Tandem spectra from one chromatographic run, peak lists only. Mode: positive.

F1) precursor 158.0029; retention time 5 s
{"mz_array": [125.0025, 106.9919, 97.0076, 128.9506, 78.9972, 55.9348, 146.9613, 135.9453, 153.9558, 90.9477, 107.9503, 88.9684, 111.9683, 125.9609, 72.9373],
 "intensity_array": [100, 50, 44, 13, 11, 11, 7, 6, 4, 2, 2, 2, 2, 2, 2]}

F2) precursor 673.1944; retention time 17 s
{"mz_array": [673.1975, 184.0943, 125.0210, 485.3030, 365.1060, 185.9603, 527.1440, 331.0991, 486.3060, 185.0971, 184.9799, 645.4586, 245.0501, 219.9646, 137.0148, 90.8650, 85.0012],
 "intensity_array": [100, 58, 33, 24, 21, 11, 9, 9, 9, 7, 4, 2, 2, 2, 2, 2, 2]}

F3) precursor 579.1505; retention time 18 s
{"mz_array": [511.1633, 365.1055, 413.1027, 285.0423, 512.1666, 104.9924, 225.0353, 431.1018, 135.0028, 165.0005, 327.0529, 177.0003, 366.1103],
 "intensity_array": [100, 40, 11, 10, 10, 4, 4, 3, 3, 3, 3, 2, 2]}

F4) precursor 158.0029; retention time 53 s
{"mz_array": [125.0025, 97.0076, 106.9919, 128.9507, 55.9349, 146.9613, 78.9972, 135.9454, 98.0964, 111.9683, 153.9560, 56.9652, 115.0466, 112.1120, 86.0601, 90.9477, 125.9610, 112.0757],
 "intensity_array": [100, 44, 42, 14, 13, 9, 8, 6, 6, 5, 5, 4, 4, 4, 4, 3, 3, 3]}

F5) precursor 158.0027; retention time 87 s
{"mz_array": [125.0024, 97.0075, 106.9919, 128.9506, 55.9348, 146.9612, 84.9597, 78.9971, 135.9453, 153.9558, 111.9682, 56.9652, 125.9609, 88.9684, 90.9476, 112.1120, 72.9373, 112.0756],
 "intensity_array": [100, 44, 42, 16, 16, 11, 8, 8, 7, 5, 5, 5, 4, 4, 3, 3, 3, 3]}

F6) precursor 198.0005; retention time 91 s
{"mz_array": [174.9848, 198.0007, 84.9597, 156.9742, 139.0729, 164.0173, 175.9556, 179.9899, 170.1174, 168.0541, 56.9652, 102.9702, 113.9638, 125.0021, 189.0430, 175.9836, 155.0122, 72.0811],
 "intensity_array": [100, 33, 14, 8, 6, 5, 5, 4, 4, 3, 3, 2, 2, 2, 2, 2, 2, 2]}

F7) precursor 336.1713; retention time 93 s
{"mz_array": [303.1405, 336.1700, 233.0695, 304.1439, 251.0799, 290.8963, 308.9063, 207.0542, 186.1123, 294.9174, 177.0429, 163.0276, 221.0698, 234.0737, 277.0927, 204.9337, 189.0431, 133.0170],
 "intensity_array": [100, 71, 39, 28, 22, 19, 19, 18, 17, 15, 13, 13, 11, 11, 10, 9, 9, 9]}

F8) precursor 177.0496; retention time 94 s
{"mz_array": [84.9597, 149.0121, 56.9652, 177.0497, 164.0173, 128.9506, 102.9701, 131.0014, 167.0226, 155.0120, 113.9636, 125.0025, 146.9613, 131.9741, 106.9833, 135.9451, 120.9807, 55.9349],
 "intensity_array": [100, 78, 44, 44, 43, 24, 22, 21, 20, 19, 19, 18, 16, 13, 13, 9, 9, 8]}

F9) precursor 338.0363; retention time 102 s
{"mz_array": [315.0202, 333.0312, 315.8849, 250.9891, 235.0639, 232.9787, 297.0093, 320.9005, 297.8748, 316.0230, 334.0344, 291.8953, 84.0809, 314.8806, 191.0388, 121.0646, 314.9295, 56.9653],
 "intensity_array": [100, 95, 22, 22, 18, 13, 12, 11, 7, 7, 6, 6, 6, 6, 5, 3, 3, 3]}

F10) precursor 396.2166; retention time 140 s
{"mz_array": [396.2185, 193.0649, 123.0231, 149.0388, 219.0807, 121.0075, 147.0231, 263.1064, 194.0683, 307.1321, 137.0388, 131.0282, 220.0840, 167.0493, 175.0542, 308.1355, 264.1097, 205.0908],
 "intensity_array": [100, 91, 21, 20, 20, 13, 12, 11, 11, 9, 9, 5, 3, 3, 3, 3, 2, 2]}

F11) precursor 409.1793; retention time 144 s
{"mz_array": [409.1806, 233.0696, 277.0952, 207.0549, 251.0798, 365.1483, 163.0278, 189.0432, 321.1214, 350.1866, 259.0847, 193.0650, 303.1109, 145.0170, 119.0013, 100.9909, 351.1889, 234.0723],
 "intensity_array": [100, 15, 9, 7, 7, 5, 5, 4, 4, 3, 2, 2, 2, 2, 1, 1, 1, 1]}

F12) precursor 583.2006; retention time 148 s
{"mz_array": [583.2006, 463.2511, 89.0597, 464.2565, 142.9384, 239.0864, 283.1122, 287.1462, 419.2260, 133.0854, 265.1030, 151.0343, 243.1201],
 "intensity_array": [100, 22, 3, 2, 2, 2, 1, 1, 1, 1, 1, 1, 1]}

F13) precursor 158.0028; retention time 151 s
{"mz_array": [125.0024, 97.0075, 106.9919, 78.9971, 128.9505, 55.9348, 146.9612, 56.9652],
 "intensity_array": [100, 44, 43, 8, 3, 3, 2, 2]}

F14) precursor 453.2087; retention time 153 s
{"mz_array": [453.2092, 233.0699, 193.0651, 277.0937, 207.0539, 251.0800, 394.2131, 163.0280, 227.1042, 189.0434, 409.1748, 321.1203, 123.0230, 149.0392, 303.1095, 395.2145, 365.1447, 145.0168],
 "intensity_array": [100, 7, 5, 4, 3, 3, 3, 3, 2, 2, 2, 1, 1, 1, 1, 1, 1, 1]}

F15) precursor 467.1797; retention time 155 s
{"mz_array": [467.1805, 233.0696, 207.0540, 365.1483, 277.0953, 163.0278, 189.0435, 251.0802, 321.1213, 221.0698, 409.1751, 177.0433, 145.0173, 259.0847, 247.0850, 100.9910, 133.0170, 119.0015],
 "intensity_array": [100, 20, 14, 11, 10, 9, 9, 9, 5, 4, 3, 3, 3, 2, 2, 2, 2, 2]}

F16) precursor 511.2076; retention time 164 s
{"mz_array": [511.2089, 233.0696, 207.0541, 163.0277, 277.0953, 251.0800, 409.1746, 189.0433, 177.0435, 221.0694, 453.2013, 247.0851, 119.0016, 321.1218, 145.0172, 365.1490, 181.0379, 56.9651],
 "intensity_array": [100, 15, 12, 10, 7, 7, 5, 5, 3, 3, 2, 2, 2, 2, 2, 2, 2, 2]}

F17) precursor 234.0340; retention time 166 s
{"mz_array": [229.0285, 211.0174, 97.0075, 201.0336, 105.0334, 183.0231, 78.9971, 185.0388, 56.9652, 230.0317, 234.0334, 212.0206, 211.9760],
 "intensity_array": [100, 52, 32, 21, 20, 9, 6, 5, 5, 4, 4, 2, 2]}

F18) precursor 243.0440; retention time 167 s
{"mz_array": [197.0119, 215.0225, 179.0013, 56.9652, 220.0280, 198.0153],
 "intensity_array": [100, 33, 14, 6, 5, 4]}

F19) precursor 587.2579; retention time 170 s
{"mz_array": [541.2527, 233.0695, 277.0954, 207.0539, 251.0800, 163.0278, 189.0433, 321.1217, 542.2562, 303.1107, 497.2260, 347.1374, 145.0170, 259.0848, 365.1479, 453.2005, 119.0017, 391.1642],
 "intensity_array": [100, 65, 47, 37, 30, 22, 22, 16, 12, 10, 9, 8, 7, 7, 6, 4, 4, 3]}

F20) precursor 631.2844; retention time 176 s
{"mz_array": [585.2793, 233.0695, 277.0952, 207.0539, 251.0799, 163.0277, 189.0432, 321.1217, 586.2826, 365.1487, 303.1111, 347.1376, 541.2530, 259.0850, 145.0171, 391.1633, 119.0013, 409.1740],
 "intensity_array": [100, 87, 60, 53, 39, 29, 26, 24, 13, 13, 9, 9, 9, 9, 8, 7, 5, 5]}

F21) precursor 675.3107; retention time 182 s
{"mz_array": [233.0696, 629.3058, 277.0955, 207.0540, 251.0800, 163.0277, 189.0434, 321.1219, 365.1481, 303.1110, 259.0849, 630.3091, 145.0172, 347.1374, 585.2800, 391.1653, 409.1740, 119.0015],
 "intensity_array": [100, 91, 72, 65, 54, 40, 31, 23, 13, 13, 11, 10, 9, 8, 7, 7, 7, 7]}

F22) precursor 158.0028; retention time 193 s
{"mz_array": [125.0024, 97.0075, 106.9919, 78.9971],
 "intensity_array": [100, 44, 41, 8]}

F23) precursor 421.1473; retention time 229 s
{"mz_array": [375.1150, 357.1043, 399.1148, 339.0930, 376.1186, 393.1255, 89.0597, 417.1260, 358.1068, 227.2007, 133.0859],
 "intensity_array": [100, 47, 11, 7, 6, 5, 4, 4, 3, 3, 2]}

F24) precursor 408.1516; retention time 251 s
{"mz_array": [385.1357, 403.1464, 367.1249, 386.1395, 404.1496, 246.2430, 349.1140, 133.1012, 368.1324, 376.1301, 89.0596],
 "intensity_array": [100, 58, 31, 9, 6, 5, 4, 3, 3, 2, 2]}

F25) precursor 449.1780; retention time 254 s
{"mz_array": [385.1356, 403.1462, 367.1246, 414.3001, 386.1391, 404.1494, 349.1124, 76.0387, 339.2682, 421.1556, 158.0812, 368.1279, 321.2569],
 "intensity_array": [100, 87, 23, 13, 8, 7, 4, 4, 3, 3, 2, 2, 2]}

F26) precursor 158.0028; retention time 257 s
{"mz_array": [125.0025, 97.0076, 106.9919, 78.9971, 112.1120, 112.0755],
 "intensity_array": [100, 45, 43, 8, 3, 2]}

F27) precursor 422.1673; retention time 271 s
{"mz_array": [399.1513, 417.1618, 381.1407, 390.1459, 400.1543, 363.1285, 147.1147, 418.1654, 109.0993, 382.1429, 399.6535, 81.0684, 165.1276],
 "intensity_array": [100, 48, 40, 11, 9, 7, 7, 4, 3, 3, 3, 3, 2]}

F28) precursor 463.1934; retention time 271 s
{"mz_array": [399.1512, 417.1617, 85.0284, 381.1405, 400.1544, 418.1651, 283.1897, 363.1282, 181.1585, 144.1019, 60.0812, 382.1430, 422.1665],
 "intensity_array": [100, 71, 26, 25, 9, 7, 5, 5, 3, 3, 3, 2, 2]}

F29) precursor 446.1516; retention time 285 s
{"mz_array": [272.9582, 247.0851, 162.9913, 144.9807, 357.0526, 100.9910, 254.9478, 56.9652, 210.9583, 339.0419, 119.0015, 192.9475, 441.1463, 265.0953, 229.0747, 290.9688, 166.9685, 126.9700],
 "intensity_array": [100, 78, 74, 68, 55, 45, 42, 29, 26, 22, 19, 17, 15, 14, 13, 13, 13, 12]}

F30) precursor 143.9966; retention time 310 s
{"mz_array": [79.0180, 88.0231, 84.9597, 121.9660, 70.0128, 56.9652, 102.9701, 122.0191, 120.0235, 98.0964, 120.9807, 99.0439, 86.0964, 62.9294, 81.0143],
 "intensity_array": [100, 48, 48, 18, 17, 13, 10, 7, 6, 5, 5, 4, 3, 3, 2]}

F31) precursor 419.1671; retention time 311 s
{"mz_array": [391.1462, 373.1355, 409.1568, 392.1493, 414.1620, 337.1117, 382.1410, 374.1373, 364.1310],
 "intensity_array": [100, 43, 11, 8, 6, 5, 4, 3, 2]}

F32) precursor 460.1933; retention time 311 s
{"mz_array": [391.1461, 373.1353, 414.1619, 409.1565, 392.1493, 396.1512, 337.1114],
 "intensity_array": [100, 17, 16, 9, 8, 5, 4]}

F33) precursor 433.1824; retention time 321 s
{"mz_array": [405.1618, 387.1512, 137.0457, 378.1460, 387.6527, 423.1722, 406.1651, 369.1399, 351.1277, 255.2510, 415.2703, 388.1534, 254.2475, 428.1775, 89.0597, 396.1563, 410.1660, 398.6590],
 "intensity_array": [100, 80, 29, 13, 10, 10, 9, 9, 9, 8, 8, 7, 5, 5, 3, 3, 3, 2]}

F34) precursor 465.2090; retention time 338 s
{"mz_array": [419.1775, 401.1669, 442.1957, 437.1898, 420.1809, 460.2080, 365.1430, 383.1556, 424.1829, 227.2004, 402.1701],
 "intensity_array": [100, 26, 13, 12, 9, 5, 5, 4, 4, 3, 3]}

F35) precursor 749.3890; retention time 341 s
{"mz_array": [419.1774, 401.1671, 629.3897, 437.1885, 89.0598, 611.3813, 250.9896, 420.1812, 365.1411, 232.9789, 402.1706, 133.0856, 87.0441, 383.1588, 461.2017, 79.0543, 131.0704, 274.2728],
 "intensity_array": [100, 41, 15, 12, 10, 8, 7, 7, 6, 5, 5, 4, 4, 4, 3, 3, 3, 3]}

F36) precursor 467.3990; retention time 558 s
{"mz_array": [467.3993, 347.3429, 85.0286, 403.4126, 121.0641, 409.9253, 255.2306, 152.9481, 50.0632],
 "intensity_array": [100, 13, 4, 3, 3, 3, 3, 3, 2]}

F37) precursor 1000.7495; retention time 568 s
{"mz_array": [227.2006, 255.2316, 199.1691, 283.2625, 89.0597, 256.2364, 228.2039, 393.3710, 71.0859, 95.0855, 57.0704, 85.1012, 133.0858, 81.0700],
 "intensity_array": [100, 92, 35, 31, 6, 5, 4, 4, 4, 4, 3, 3, 3, 3]}

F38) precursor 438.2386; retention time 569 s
{"mz_array": [438.2398, 98.9840, 227.2014, 100.9882, 309.9592, 340.7357, 275.7908, 156.8978, 84.8675, 96.9238, 66.0252, 56.9606],
 "intensity_array": [100, 43, 39, 21, 6, 5, 5, 5, 4, 4, 4, 4]}

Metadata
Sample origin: Homo sapiens
MS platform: Q Exactive
Study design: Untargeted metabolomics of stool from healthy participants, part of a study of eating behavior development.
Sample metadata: extract: ethanol-water (9:1); clinical group: healthy; material: stool; method: C18 RP-UHPLC, Q Exactive, positive mode
Study: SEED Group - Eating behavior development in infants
